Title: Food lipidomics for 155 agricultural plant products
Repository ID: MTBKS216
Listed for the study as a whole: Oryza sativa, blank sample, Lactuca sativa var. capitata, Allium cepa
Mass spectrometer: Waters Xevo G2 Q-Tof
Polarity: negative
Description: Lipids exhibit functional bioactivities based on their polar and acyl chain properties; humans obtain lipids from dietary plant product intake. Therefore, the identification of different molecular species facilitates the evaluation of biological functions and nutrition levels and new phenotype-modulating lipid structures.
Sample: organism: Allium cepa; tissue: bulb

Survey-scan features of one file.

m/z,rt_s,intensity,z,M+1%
137.009,349,2.2e2,-,-
695.469,349,5.2e2,-,-
1007.731,349,4.4e2,1,49
872.635,349,2.9e2,-,-
869.644,350,4.3e2,-,-
142.881,350,4.1e2,-,-
845.621,350,3.8e2,-,-
159.976,350,3.4e2,-,-
831.642,350,3.1e2,-,-
856.693,350,6.4e2,-,-
101.934,350,3.2e2,-,-
991.747,350,2.8e2,-,-
745.625,350,2.2e2,-,-
857.624,350,5.0e2,-,-
221.844,350,4.7e2,-,-
699.640,350,3.2e2,-,-
821.592,350,2.4e2,-,-
698.631,351,3.5e2,-,-
195.807,351,2.4e2,-,-
868.607,351,3.1e2,-,-
856.680,351,6.1e2,-,-
1003.740,351,4.8e2,-,-
848.624,351,2.7e2,-,-
857.670,351,6.8e2,-,-
842.606,351,5.8e2,-,-
320.717,351,3.0e2,-,-
887.644,351,2.1e2,-,-
322.713,352,3.9e2,-,-
831.631,352,3.7e2,1,69
718.618,352,1.9e2,-,-
148.051,352,5.7e2,-,-
767.410,352,2.9e2,-,-
142.881,352,2.7e2,-,-
842.584,352,6.3e2,-,-
123.057,352,3.8e2,-,-
160.973,352,2.3e2,-,-
195.811,353,5.0e2,-,-
858.612,353,3.6e2,-,-
791.415,353,2.6e2,-,-
952.735,353,4.6e2,1,93
696.459,353,1.8e2,-,-
694.461,353,3.7e2,-,-
324.708,353,2.0e2,-,-
789.398,353,6.0e2,-,-
857.618,353,3.0e2,-,-
901.705,353,2.8e2,-,-
697.480,354,4.9e2,-,-
868.597,354,2.4e2,-,-
728.636,354,5.1e2,-,-
845.622,354,4.9e2,-,-
888.663,354,2.1e2,-,-
694.450,354,2.1e2,-,-
672.461,355,5.9e2,-,-
732.440,355,2.1e2,-,-
695.458,355,6.6e2,-,-
856.594,355,2.4e2,-,-
702.608,355,6.7e2,-,-
844.613,355,4.2e2,-,-
729.633,355,2.2e2,-,-
824.608,355,5.0e2,-,-
859.626,355,3.0e2,-,-
767.427,355,2.3e2,-,-
898.685,356,4.6e2,-,-
877.645,356,3.7e2,-,-
199.805,356,2.7e2,-,-
187.940,356,2.0e2,-,-
857.684,356,3.2e2,-,-
664.625,356,2.4e2,-,-
134.035,356,2.4e2,-,-
182.837,356,2.1e2,-,-
1077.716,357,5.5e2,-,-
695.466,357,3.7e2,-,-
694.441,357,3.7e2,-,-
127.052,357,1.9e2,-,-
872.628,357,5.3e2,-,-
901.667,357,4.7e2,-,-
981.757,357,3.0e2,-,-
148.054,357,2.3e2,-,-
485.289,357,2.1e2,-,-
602.504,358,5.5e2,-,-
697.467,358,2.7e2,-,-
1078.694,358,1.9e2,-,-
219.842,358,5.0e2,-,-
1046.748,358,2.3e2,-,-
844.600,359,5.6e2,-,-
557.460,359,4.8e2,-,-
859.611,359,2.9e2,-,-
162.836,359,2.2e2,-,-
696.471,359,1.9e2,-,-
226.896,359,2.5e2,-,-
846.658,359,3.5e2,-,-
261.891,360,2.6e2,-,-
924.594,360,4.2e2,-,-
587.506,360,3.8e2,-,-
123.056,360,2.0e2,-,-
1102.747,361,6.4e2,-,-
980.751,362,4.7e2,-,-
692.437,363,5.8e2,-,-
622.467,363,3.9e2,-,-
1073.770,363,2.2e2,-,-
